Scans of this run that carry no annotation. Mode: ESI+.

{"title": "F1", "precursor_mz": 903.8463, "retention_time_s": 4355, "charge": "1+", "peak_list": [[576.9238, 3], [577.8063, 6], [578.8070, 9], [601.7639, 5], [602.8943, 9], [603.8039, 65], [604.8314, 100], [606.6747, 15], [618.8997, 3], [619.8420, 5], [630.7819, 10], [631.9095, 4], [660.9193, 4], [761.1157, 4], [843.8098, 5], [845.0685, 4], [846.0110, 4], [867.9741, 4], [868.9993, 13], [885.2588, 9], [886.3027, 33], [887.2587, 34]]}

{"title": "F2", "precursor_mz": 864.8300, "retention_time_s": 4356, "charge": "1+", "peak_list": [[537.7225, 36], [563.7446, 88], [564.7245, 89], [565.8183, 91], [579.9554, 16], [583.8324, 5], [589.8010, 10], [590.7767, 61], [591.7858, 80], [592.7005, 6], [605.9662, 8], [608.8499, 6], [728.7891, 5], [777.1646, 6], [794.1184, 6], [806.9821, 5], [812.0508, 7], [816.1394, 5], [830.2223, 6], [846.4735, 15], [847.5161, 43], [848.1932, 100]]}

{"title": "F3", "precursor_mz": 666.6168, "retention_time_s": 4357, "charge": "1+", "peak_list": [[367.6570, 16], [576.8875, 23], [606.4912, 13], [608.4223, 14], [609.7426, 11], [610.6201, 16], [648.0170, 100], [649.0074, 99], [649.8759, 54]]}

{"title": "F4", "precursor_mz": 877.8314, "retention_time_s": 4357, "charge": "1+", "peak_list": [[552.7688, 4], [563.6930, 11], [564.6262, 7], [575.7466, 5], [576.8337, 11], [577.7097, 77], [578.7288, 100], [579.6006, 5], [580.5306, 9], [590.7947, 8], [595.7208, 5], [603.7703, 20], [604.7489, 52], [606.7496, 7], [626.5844, 7], [782.1901, 4], [808.1056, 4], [842.3926, 6], [859.3135, 10], [860.1477, 37], [861.0989, 27], [869.1355, 6]]}

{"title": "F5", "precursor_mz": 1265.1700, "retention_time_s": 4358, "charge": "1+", "peak_list": [[532.7116, 35], [652.8263, 31], [654.1161, 16], [656.9514, 20], [662.8214, 8], [672.3667, 11], [678.7595, 31], [680.9119, 9], [689.8781, 14], [702.8281, 35], [943.3091, 10], [999.2654, 27], [1023.4159, 19], [1025.0983, 23], [1027.2283, 14], [1065.6414, 11], [1205.0714, 20], [1207.5525, 18], [1219.8138, 37], [1221.6487, 12], [1247.4991, 100], [1248.7102, 52]]}

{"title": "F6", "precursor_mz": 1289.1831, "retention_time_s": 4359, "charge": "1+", "peak_list": [[402.6986, 12], [510.5386, 13], [546.3702, 18], [629.8026, 18], [676.9200, 25], [685.8474, 21], [716.4391, 9], [729.8123, 20], [996.1140, 13], [1020.3794, 38], [1028.3364, 9], [1034.2019, 6], [1084.3881, 15], [1101.5465, 19], [1144.5166, 51], [1218.5802, 19], [1230.3641, 8], [1244.9420, 25], [1255.6619, 13], [1258.5552, 9], [1272.7202, 100]]}

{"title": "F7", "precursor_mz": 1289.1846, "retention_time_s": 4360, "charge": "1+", "peak_list": [[487.4905, 49], [552.7471, 17], [575.5756, 23], [582.6957, 19], [650.9773, 49], [655.0873, 28], [686.9620, 19], [700.9811, 25], [702.6251, 85], [713.0911, 23], [914.3984, 43], [925.6631, 19], [945.4716, 24], [949.0811, 41], [951.0804, 40], [1023.2695, 22], [1049.2780, 24], [1225.0847, 51], [1237.5284, 17], [1261.2642, 37], [1270.6473, 87], [1271.6833, 100]]}

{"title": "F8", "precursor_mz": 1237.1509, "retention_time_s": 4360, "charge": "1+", "peak_list": [[477.8655, 20], [590.0287, 36], [610.8595, 27], [651.7833, 17], [679.8603, 32], [908.1775, 20], [937.9590, 25], [955.4031, 23], [1022.3887, 23], [1066.2986, 12], [1071.2244, 9], [1094.3628, 10], [1120.6982, 30], [1123.9659, 23], [1126.4330, 20], [1136.4834, 10], [1180.2487, 14], [1192.7411, 39], [1196.8381, 11], [1206.5641, 15], [1220.0303, 26], [1220.6387, 100]]}

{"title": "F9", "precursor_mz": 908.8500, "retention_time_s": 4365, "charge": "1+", "peak_list": [[552.6838, 4], [577.6537, 3], [578.7250, 10], [579.7632, 11], [580.7637, 10], [581.7563, 8], [605.7693, 24], [606.7935, 88], [607.7774, 100], [608.7947, 32], [609.8005, 31], [633.8639, 6], [634.8088, 17], [635.8181, 20], [663.9183, 2], [891.1143, 4], [892.1089, 13]]}

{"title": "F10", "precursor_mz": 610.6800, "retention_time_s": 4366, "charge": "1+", "peak_list": [[282.3157, 2], [283.3195, 2], [296.3314, 49], [297.3348, 54], [298.3381, 5], [300.3262, 6], [301.3297, 6], [324.3621, 2], [325.3664, 3], [339.3821, 3], [352.3942, 37], [353.3976, 58], [354.4004, 7], [356.3889, 4], [357.3922, 7], [591.6641, 65], [592.6672, 16], [610.6786, 100]]}

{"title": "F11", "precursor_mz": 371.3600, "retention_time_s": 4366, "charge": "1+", "peak_list": [[135.1627, 39], [136.1361, 44], [150.0949, 28], [151.1249, 22], [206.2414, 22], [243.2159, 44], [262.7689, 19], [329.1182, 59], [355.1973, 100]]}

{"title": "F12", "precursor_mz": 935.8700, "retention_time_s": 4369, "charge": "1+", "peak_list": [[551.8445, 17], [578.7325, 23], [579.7910, 30], [580.8334, 19], [604.7937, 12], [605.7964, 35], [606.8020, 50], [607.7885, 55], [608.7957, 40], [632.8362, 39], [633.8397, 87], [634.8337, 100], [635.8430, 93], [636.8533, 62], [660.8618, 17], [661.8943, 41], [662.8434, 40], [663.9728, 15], [689.9285, 14], [690.8673, 14], [918.2208, 27], [919.1704, 57]]}

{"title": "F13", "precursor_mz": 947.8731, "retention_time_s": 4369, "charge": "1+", "peak_list": [[591.7507, 57], [592.7856, 57], [619.7986, 16], [620.7850, 34], [631.8995, 19], [632.8470, 14], [645.8798, 33], [646.8366, 41], [647.7972, 73], [648.8184, 100], [651.0416, 12], [659.8629, 31], [660.9076, 51], [664.0267, 14], [664.7942, 12], [688.7913, 18], [690.9863, 17], [885.1934, 18], [892.0923, 31], [929.2855, 37], [930.2097, 100], [931.1589, 75]]}

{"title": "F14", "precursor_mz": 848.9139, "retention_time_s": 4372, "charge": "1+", "peak_list": [[491.8553, 4], [547.7623, 3], [548.8310, 4], [549.6713, 55], [551.6917, 6], [575.7743, 26], [576.8539, 3], [577.7775, 39], [591.9896, 3], [603.7153, 10], [605.8846, 3], [663.9155, 5], [730.5901, 3], [789.3959, 4], [791.0500, 4], [796.1732, 11], [813.2820, 4], [814.1456, 38], [817.1703, 3], [831.0963, 38], [832.1031, 100], [832.8662, 3]]}

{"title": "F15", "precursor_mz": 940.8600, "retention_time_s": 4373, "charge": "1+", "peak_list": [[587.8524, 3], [589.8818, 28], [600.8651, 3], [601.7869, 4], [615.8815, 4], [627.8539, 5], [628.7952, 4], [629.8635, 6], [641.8480, 16], [654.8221, 12], [655.8358, 21], [656.9152, 12], [657.9210, 14], [681.9710, 3], [682.9401, 8], [683.9205, 13], [882.3263, 9], [883.2549, 7], [908.3783, 3], [922.2963, 18], [923.3778, 29], [924.1661, 100]]}

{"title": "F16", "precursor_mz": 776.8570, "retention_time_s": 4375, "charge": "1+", "peak_list": [[197.2106, 2], [717.0724, 2], [758.1390, 8], [759.2025, 39], [760.0674, 100]]}

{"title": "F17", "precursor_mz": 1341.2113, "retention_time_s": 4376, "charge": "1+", "peak_list": [[604.7842, 8], [629.1375, 11], [657.0206, 14], [736.9636, 15], [738.0781, 15], [739.0231, 12], [753.8854, 13], [761.8893, 11], [765.0222, 22], [766.0804, 28], [781.9670, 28], [791.2295, 100], [965.3105, 8], [1056.4701, 9], [1149.8131, 8], [1164.8236, 11], [1254.6755, 9], [1284.5956, 18], [1307.5870, 8], [1323.8203, 10], [1324.6888, 50], [1326.2842, 13]]}

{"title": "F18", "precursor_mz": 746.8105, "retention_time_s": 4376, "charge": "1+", "peak_list": [[95.0854, 3], [97.1016, 3], [109.1013, 4], [111.1169, 2], [123.1164, 3], [125.0000, 2], [184.0731, 100], [340.3557, 3], [605.5563, 3], [746.8104, 77]]}

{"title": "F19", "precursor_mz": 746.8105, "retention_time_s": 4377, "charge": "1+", "peak_list": [[184.1643, 44], [564.9659, 20], [578.1189, 4], [591.0184, 4], [603.5073, 4], [604.8788, 4], [605.8407, 93], [606.6863, 6], [647.0367, 4], [662.9868, 4], [688.7999, 8], [700.7737, 4], [703.7634, 7], [704.9852, 4], [711.1512, 12], [711.9921, 13], [716.0627, 4], [717.1737, 5], [719.1537, 5], [728.9513, 94], [730.0028, 100], [730.7310, 5]]}

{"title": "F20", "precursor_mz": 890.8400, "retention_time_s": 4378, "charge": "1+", "peak_list": [[242.1952, 49], [280.0731, 46], [280.1322, 40], [312.1059, 56], [319.2482, 50], [433.3170, 43], [433.3478, 41], [459.2612, 49], [481.4984, 49], [566.6284, 55], [600.3954, 51], [872.9595, 100]]}

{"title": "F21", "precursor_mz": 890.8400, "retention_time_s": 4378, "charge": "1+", "peak_list": [[538.8607, 9], [539.8027, 10], [566.8075, 28], [594.8954, 20], [603.9234, 9], [604.8860, 44], [605.8075, 70], [606.8673, 82], [607.8047, 100], [608.8273, 10], [617.8533, 9], [622.9225, 23], [630.8268, 9], [631.8080, 10], [632.9033, 29], [633.8550, 51], [836.0649, 8], [843.2974, 9], [856.1838, 22], [872.2365, 45], [873.2136, 63], [874.1005, 71]]}

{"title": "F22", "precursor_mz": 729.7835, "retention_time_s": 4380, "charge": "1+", "peak_list": [[407.7150, 4], [421.6602, 8], [435.6646, 7], [449.6890, 5], [463.7144, 8], [491.8228, 6], [505.7483, 6], [519.7765, 8], [533.7679, 7], [547.7908, 9], [561.8063, 7], [575.8344, 6], [603.9322, 6], [631.9719, 5], [646.0271, 10], [659.9994, 8], [669.8850, 5], [671.8201, 6], [673.9980, 12], [711.1813, 10], [712.0200, 100], [712.9746, 9]]}

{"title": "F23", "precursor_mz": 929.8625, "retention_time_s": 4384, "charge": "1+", "peak_list": [[577.7632, 8], [578.7617, 8], [603.8264, 7], [606.8290, 13], [629.8133, 7], [630.9078, 16], [647.9911, 8], [656.9310, 5], [673.9916, 15], [869.8795, 11], [871.2075, 7], [872.4866, 10], [873.2040, 56], [874.0914, 41], [882.3831, 5], [884.1719, 5], [894.2440, 14], [898.2513, 5], [911.2196, 36], [912.2502, 100], [913.1511, 57], [913.9783, 5]]}

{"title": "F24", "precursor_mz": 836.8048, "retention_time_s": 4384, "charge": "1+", "peak_list": [[95.0854, 46], [95.8751, 36], [106.9142, 43], [109.1012, 41], [110.1182, 35], [139.8923, 41], [144.8415, 45], [184.0730, 100], [185.8112, 33], [191.1752, 46], [216.9132, 38], [343.9791, 41], [466.1010, 38]]}

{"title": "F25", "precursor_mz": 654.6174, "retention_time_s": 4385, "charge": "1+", "peak_list": [[107.1138, 78], [175.1058, 73], [184.0746, 88], [244.7510, 63], [270.9229, 72], [288.0231, 74], [311.2899, 80], [346.0458, 70], [367.4175, 78], [521.7104, 62], [635.7191, 100]]}

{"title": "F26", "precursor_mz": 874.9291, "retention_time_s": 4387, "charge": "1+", "peak_list": [[563.6731, 7], [564.8026, 12], [575.7040, 25], [577.6967, 9], [590.8323, 5], [591.7902, 4], [592.8417, 10], [601.7640, 6], [603.7175, 14], [617.7443, 5], [618.7900, 13], [637.9930, 4], [638.9465, 8], [689.9502, 8], [801.1704, 6], [814.9205, 3], [822.1263, 9], [839.4282, 8], [840.1484, 100], [856.2805, 8], [857.2169, 33], [858.1232, 33]]}

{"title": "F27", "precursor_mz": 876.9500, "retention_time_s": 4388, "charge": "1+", "peak_list": [[575.8130, 10], [576.9127, 5], [577.7496, 100], [578.6125, 5], [579.8562, 6], [591.6057, 3], [592.8851, 5], [593.8458, 2], [594.8237, 2], [603.7484, 41], [604.7345, 3], [605.7917, 11], [789.9929, 2], [803.1926, 2], [817.7562, 2], [819.0909, 3], [824.1475, 5], [841.3152, 3], [842.1921, 55], [858.2119, 2], [859.1700, 26], [860.1334, 54]]}

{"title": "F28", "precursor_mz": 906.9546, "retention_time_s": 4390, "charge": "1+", "peak_list": [[521.7111, 6], [577.7981, 14], [579.7811, 7], [604.7651, 7], [605.7422, 100], [606.7410, 22], [607.7841, 56], [625.8421, 7], [633.7650, 30], [635.8119, 9], [661.8652, 10], [663.8362, 10], [800.0712, 5], [836.1743, 5], [840.1375, 5], [842.2117, 14], [854.2192, 8], [871.1731, 6], [872.1155, 17], [888.4087, 18], [889.1937, 38], [890.0790, 25]]}

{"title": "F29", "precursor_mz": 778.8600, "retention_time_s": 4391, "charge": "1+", "peak_list": [[735.0909, 4], [742.7788, 2], [743.9128, 20], [760.2476, 7], [761.1266, 32], [762.0344, 100]]}

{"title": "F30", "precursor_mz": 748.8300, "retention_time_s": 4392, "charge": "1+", "peak_list": [[97.1018, 2], [109.1015, 1], [123.1173, 1], [184.0732, 28], [185.0761, 3], [216.2322, 2], [244.2624, 4], [254.2834, 1], [260.8800, 1], [268.3004, 3], [272.2951, 13], [291.0333, 1], [296.3307, 3], [300.3255, 15], [328.3531, 2], [332.3633, 1], [338.3799, 3], [356.3893, 8], [564.6503, 1], [578.5447, 1], [730.8243, 3], [748.8260, 100]]}

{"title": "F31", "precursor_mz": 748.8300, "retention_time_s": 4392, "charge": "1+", "peak_list": [[184.1013, 8], [296.3676, 5], [352.4113, 2], [380.4390, 3], [480.0956, 2], [552.8304, 4], [607.7776, 10], [632.8832, 2], [688.1421, 3], [689.1013, 5], [690.8097, 5], [703.0168, 4], [705.7646, 4], [706.9828, 2], [712.8170, 4], [713.9631, 7], [730.8756, 66], [731.9482, 100], [732.8604, 3]]}

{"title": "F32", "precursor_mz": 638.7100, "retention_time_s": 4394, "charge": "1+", "peak_list": [[620.0255, 100], [621.0140, 16]]}

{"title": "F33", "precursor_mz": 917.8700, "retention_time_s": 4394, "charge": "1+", "peak_list": [[109.1022, 10], [126.1100, 10], [177.8642, 10], [267.2678, 48], [323.3300, 100], [324.3330, 36], [370.6856, 10], [520.7054, 9], [542.1931, 9], [633.1866, 9], [638.6980, 15], [719.7928, 11], [875.9106, 15]]}

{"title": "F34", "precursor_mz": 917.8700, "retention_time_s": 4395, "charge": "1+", "peak_list": [[563.7278, 13], [564.8392, 22], [589.8260, 7], [590.7980, 17], [592.8145, 15], [594.8824, 13], [604.9224, 7], [617.9644, 15], [618.8607, 33], [632.9428, 6], [644.9307, 9], [658.9233, 11], [659.9028, 12], [660.9318, 21], [661.9224, 8], [860.1464, 8], [876.1212, 5], [882.1523, 7], [883.1075, 7], [899.2700, 34], [900.2338, 73], [901.1720, 100]]}

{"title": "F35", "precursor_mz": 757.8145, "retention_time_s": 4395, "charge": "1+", "peak_list": [[281.1633, 7], [435.6718, 5], [463.6924, 8], [477.6679, 7], [491.7029, 6], [505.6829, 11], [519.7051, 9], [547.7839, 9], [561.7623, 8], [575.8384, 9], [589.8380, 9], [603.8501, 9], [617.8313, 6], [631.9197, 10], [645.8402, 11], [659.9385, 5], [673.9199, 11], [688.0083, 9], [697.8309, 5], [701.9772, 6], [739.9790, 100], [741.0513, 6]]}

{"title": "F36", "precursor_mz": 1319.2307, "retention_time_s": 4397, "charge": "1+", "peak_list": [[426.1564, 11], [461.1480, 8], [735.7900, 29], [739.5775, 17], [909.2535, 31], [938.5411, 17], [957.9594, 13], [962.1404, 18], [1016.4805, 10], [1024.3142, 29], [1096.3916, 44], [1124.5822, 100], [1126.7178, 15], [1226.5051, 67], [1236.5956, 76], [1260.6392, 52], [1276.6439, 59], [1286.5975, 76], [1301.7854, 27], [1302.7686, 35]]}

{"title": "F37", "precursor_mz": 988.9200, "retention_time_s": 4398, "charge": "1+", "peak_list": [[575.7261, 4], [576.7388, 7], [577.7612, 4], [603.7841, 26], [604.7864, 52], [605.7958, 18], [631.8296, 4], [632.8333, 9], [633.7769, 3], [659.8721, 6], [660.8554, 13], [661.8598, 6], [686.9097, 4], [687.9095, 37], [688.9006, 100], [689.8822, 43], [715.0192, 3], [715.9260, 4], [716.9404, 10], [717.9369, 4], [971.2175, 35], [972.1819, 24]]}

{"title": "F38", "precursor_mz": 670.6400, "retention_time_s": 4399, "peak_list": [[413.4180, 5], [414.4756, 10], [415.3690, 5], [432.8492, 6], [459.8107, 5], [483.6800, 9], [523.6770, 4], [524.7993, 4], [539.0950, 6], [543.8052, 4], [553.0237, 12], [553.9490, 100], [558.7225, 6], [567.8818, 6], [595.9960, 5], [600.9547, 4], [612.6765, 10], [634.8000, 7], [652.2253, 30], [652.9184, 59], [653.8510, 25], [663.1422, 6]]}

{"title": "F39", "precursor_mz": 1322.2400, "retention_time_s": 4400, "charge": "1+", "peak_list": [[389.8258, 6], [522.3004, 5], [563.1092, 12], [682.0032, 22], [697.5315, 6], [740.0776, 30], [755.8492, 15], [815.4904, 30], [844.2015, 32], [937.2838, 16], [952.4519, 7], [1034.5775, 40], [1037.3955, 5], [1221.4629, 22], [1234.7476, 43], [1248.6267, 22], [1262.7870, 8], [1286.4304, 43], [1290.9647, 24], [1303.5916, 100], [1304.6598, 77]]}

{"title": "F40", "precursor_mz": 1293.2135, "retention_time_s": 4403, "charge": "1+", "peak_list": [[307.3843, 28], [371.2887, 22], [517.7557, 28], [662.8704, 15], [676.5260, 15], [680.5464, 40], [681.3223, 15], [689.4730, 14], [708.9717, 37], [983.4202, 47], [1074.1963, 14], [1082.0370, 33], [1093.2659, 33], [1162.6218, 16], [1203.6678, 26], [1205.7179, 30], [1217.7211, 20], [1233.2358, 20], [1236.6144, 21], [1257.4963, 21], [1275.5664, 100], [1276.5066, 24]]}

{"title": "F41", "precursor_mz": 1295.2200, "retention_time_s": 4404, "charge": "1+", "peak_list": [[708.9211, 35], [735.0832, 33], [1042.2402, 47], [1043.1039, 80], [1055.3259, 31], [1057.1508, 29], [1066.5303, 29], [1083.0709, 40], [1103.4095, 29], [1111.5376, 41], [1166.1737, 33], [1177.3107, 25], [1201.8722, 27], [1235.5945, 37], [1240.4128, 28], [1248.6682, 63], [1253.6705, 31], [1256.9993, 23], [1259.6667, 100], [1265.9161, 38], [1277.5061, 86], [1278.5135, 29]]}

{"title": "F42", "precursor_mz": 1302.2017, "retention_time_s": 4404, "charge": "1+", "peak_list": [[556.7093, 5], [636.9556, 38], [637.9559, 100], [638.9979, 57], [640.0219, 9], [665.2026, 63], [666.0397, 96], [667.0900, 56], [667.9874, 26], [681.9294, 3], [742.9768, 3], [933.9487, 3], [1033.1644, 3], [1098.9758, 4], [1201.6661, 3], [1204.8291, 3], [1211.0045, 3], [1267.8478, 3], [1284.6808, 9], [1285.7279, 17], [1286.8418, 4], [1295.6757, 3]]}

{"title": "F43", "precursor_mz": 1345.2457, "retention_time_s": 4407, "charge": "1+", "peak_list": [[560.9167, 15], [596.0247, 17], [606.9240, 17], [769.0229, 16], [784.9662, 18], [786.1006, 14], [797.9686, 20], [938.0914, 19], [985.0972, 17], [1007.0945, 15], [1106.6582, 16], [1112.4556, 14], [1216.5562, 15], [1246.6923, 13], [1284.8639, 19], [1287.7441, 14], [1302.7344, 33], [1310.1953, 12], [1327.9635, 48], [1328.7411, 100], [1329.3909, 11], [1337.2434, 18]]}

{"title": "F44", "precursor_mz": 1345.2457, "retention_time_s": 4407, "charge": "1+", "peak_list": [[587.7394, 16], [629.6650, 21], [630.9639, 29], [709.7631, 20], [743.0164, 41], [761.8422, 24], [782.9320, 31], [784.9384, 26], [951.4709, 15], [1042.2996, 17], [1082.3998, 11], [1174.5803, 24], [1269.2974, 11], [1280.2333, 26], [1285.6917, 24], [1287.5819, 16], [1299.9725, 12], [1309.5468, 30], [1315.0023, 34], [1326.8269, 15], [1327.5989, 100], [1328.8140, 58]]}

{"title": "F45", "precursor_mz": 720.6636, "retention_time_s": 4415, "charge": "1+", "peak_list": [[184.0733, 100], [273.9655, 9], [277.2796, 8], [296.9473, 9], [341.7049, 8], [356.3876, 16], [369.3515, 26], [381.0033, 11], [388.8542, 10], [490.8962, 10], [602.8011, 9], [642.9327, 10]]}

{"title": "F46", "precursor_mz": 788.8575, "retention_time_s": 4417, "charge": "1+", "peak_list": [[109.1011, 3], [124.9999, 2], [184.0731, 100], [185.0767, 4], [284.2942, 5], [788.8577, 36]]}

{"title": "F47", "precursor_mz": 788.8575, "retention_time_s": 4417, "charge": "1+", "peak_list": [[184.1019, 31], [185.0623, 4], [284.3377, 14], [518.8668, 3], [536.5274, 3], [552.9033, 23], [603.7161, 21], [604.8275, 3], [647.8713, 3], [690.1886, 3], [691.1042, 4], [705.1740, 3], [728.9399, 6], [729.8435, 6], [730.9064, 7], [733.0291, 3], [744.9358, 5], [753.0521, 6], [754.0505, 18], [770.0471, 13], [771.0470, 71], [772.1069, 100]]}

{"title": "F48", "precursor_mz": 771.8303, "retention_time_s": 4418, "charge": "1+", "peak_list": [[449.7339, 6], [463.7126, 7], [477.7268, 8], [505.7567, 7], [519.7560, 10], [533.8008, 8], [547.8965, 8], [561.8623, 10], [575.8682, 7], [589.8680, 6], [603.9264, 13], [617.8699, 7], [630.8699, 7], [631.9475, 8], [645.9730, 8], [674.0688, 6], [688.0046, 12], [701.9724, 12], [716.1086, 11], [729.9091, 6], [754.1180, 100], [755.0717, 8]]}

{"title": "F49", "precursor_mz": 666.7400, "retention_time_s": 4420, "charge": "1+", "peak_list": [[648.0743, 100], [649.0486, 14]]}

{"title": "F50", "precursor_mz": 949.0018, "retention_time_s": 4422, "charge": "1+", "peak_list": [[549.7003, 20], [550.6689, 31], [563.6890, 21], [564.7751, 20], [577.6857, 48], [578.6870, 70], [648.8793, 29], [649.9122, 52], [650.8110, 92], [662.8904, 20], [664.9427, 29], [675.8568, 49], [676.8344, 100], [677.8572, 29], [678.9005, 53], [690.9832, 23], [704.9520, 17], [819.1855, 59], [915.3018, 16], [931.2128, 17], [932.2021, 80], [933.1171, 37]]}

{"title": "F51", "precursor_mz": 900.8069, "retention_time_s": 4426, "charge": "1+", "peak_list": [[601.8264, 2], [665.0018, 100], [666.0431, 3], [842.2327, 2], [843.1542, 4], [864.3065, 3], [865.2339, 3], [882.2583, 7], [883.2173, 14], [884.1055, 5]]}

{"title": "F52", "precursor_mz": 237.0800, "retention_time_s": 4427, "peak_list": [[116.9680, 37], [134.9784, 4], [195.0360, 100], [237.0829, 11]]}

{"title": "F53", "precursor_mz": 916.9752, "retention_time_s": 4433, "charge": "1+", "peak_list": [[267.3278, 3], [323.3809, 8], [538.8517, 2], [594.8303, 9], [650.9968, 6], [843.2335, 3], [864.1547, 11], [881.4413, 9], [882.1887, 100], [898.2167, 3], [899.2169, 18], [900.2550, 31]]}

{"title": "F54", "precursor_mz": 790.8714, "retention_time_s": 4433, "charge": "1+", "peak_list": [[184.1811, 5], [338.7120, 3], [534.7660, 16], [535.8744, 5], [562.8392, 4], [592.8798, 40], [593.6642, 4], [605.8386, 82], [730.8679, 3], [732.0240, 4], [733.0195, 4], [745.1151, 3], [749.1841, 4], [756.0171, 7], [772.0923, 11], [773.1237, 86], [774.0719, 100]]}

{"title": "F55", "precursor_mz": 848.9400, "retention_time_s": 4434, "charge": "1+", "peak_list": [[535.0187, 9], [536.0084, 17], [564.0488, 3], [591.0803, 17], [592.1076, 40], [830.4717, 100]]}

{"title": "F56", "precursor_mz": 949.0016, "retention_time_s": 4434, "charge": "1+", "peak_list": [[592.8896, 15], [623.8799, 4], [649.7891, 5], [675.8054, 8], [677.9421, 9], [824.1761, 4], [842.1627, 4], [861.2467, 4], [878.3065, 5], [884.2020, 12], [886.1826, 6], [888.8704, 5], [889.9512, 10], [891.0315, 6], [892.1501, 6], [896.3545, 8], [898.2201, 6], [900.1853, 4], [913.4097, 12], [914.2209, 24], [931.1277, 100], [932.1162, 24]]}

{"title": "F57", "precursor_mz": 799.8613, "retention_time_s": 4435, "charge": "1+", "peak_list": [[449.6532, 8], [463.6979, 6], [477.6797, 8], [533.7115, 9], [547.6206, 16], [561.8411, 9], [575.8236, 9], [589.9008, 12], [603.9174, 11], [617.8586, 7], [631.9240, 9], [646.0222, 9], [659.9222, 7], [667.9939, 12], [668.9933, 16], [673.9662, 12], [688.0884, 7], [715.9689, 10], [730.0190, 8], [744.1410, 6], [782.0498, 100], [782.8087, 6]]}

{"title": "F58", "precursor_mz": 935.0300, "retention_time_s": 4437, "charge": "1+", "peak_list": [[880.0162, 2], [899.1841, 12], [900.1862, 14], [917.2203, 100], [918.3071, 10]]}

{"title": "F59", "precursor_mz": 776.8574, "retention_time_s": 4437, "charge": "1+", "peak_list": [[97.1012, 1], [99.1166, 1], [111.1170, 1], [184.0733, 8], [216.2310, 1], [244.2642, 1], [254.2834, 1], [268.2995, 4], [272.2949, 14], [282.3164, 3], [296.3310, 6], [300.3258, 28], [328.3549, 1], [338.3786, 1], [356.3884, 4], [758.8476, 3], [776.8582, 100]]}

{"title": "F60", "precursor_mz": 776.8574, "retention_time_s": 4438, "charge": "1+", "peak_list": [[716.8247, 2], [718.8862, 4], [758.5428, 11], [759.2422, 47], [760.1013, 100]]}

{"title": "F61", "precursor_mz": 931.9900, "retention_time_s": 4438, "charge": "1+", "peak_list": [[95.0857, 75], [114.0889, 45], [170.0060, 48], [215.1828, 44], [217.1214, 100], [260.0146, 49], [273.1810, 39], [356.3769, 54], [383.6758, 50], [448.2225, 44], [692.4547, 53], [781.6934, 38], [833.8956, 48], [913.9931, 96]]}

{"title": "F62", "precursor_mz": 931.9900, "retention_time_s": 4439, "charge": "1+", "peak_list": [[510.7766, 6], [511.8428, 5], [629.8145, 3], [630.8536, 5], [631.7247, 6], [632.8680, 11], [648.0637, 3], [676.0024, 3], [802.2382, 4], [858.2555, 4], [871.5192, 3], [872.1736, 6], [872.9774, 5], [874.1709, 8], [876.2388, 4], [879.2775, 7], [896.4062, 8], [897.2202, 57], [913.3534, 23], [914.3336, 58], [915.2238, 100], [916.1316, 6]]}

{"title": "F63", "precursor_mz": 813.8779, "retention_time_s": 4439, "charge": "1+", "peak_list": [[184.1143, 19], [435.6718, 7], [505.8120, 9], [519.7775, 7], [533.8354, 10], [547.7383, 12], [561.8503, 9], [575.8027, 9], [589.8591, 10], [603.8876, 11], [617.9331, 12], [631.9202, 11], [646.0204, 14], [659.9899, 9], [674.0044, 12], [687.9856, 12], [702.0591, 9], [716.0303, 13], [730.1116, 14], [744.1519, 13], [758.1783, 13], [796.0957, 100]]}

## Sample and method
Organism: Homo sapiens
Instrument: LTQ Orbitrap Velos
Sample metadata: treatment: icMERS-CoV infection; method: lipidomics LC-MS/MS positive mode, HSS T3 column, LTQ Orbitrap Velos; time: 48 h; material: primary human airway epithelial cells
Study: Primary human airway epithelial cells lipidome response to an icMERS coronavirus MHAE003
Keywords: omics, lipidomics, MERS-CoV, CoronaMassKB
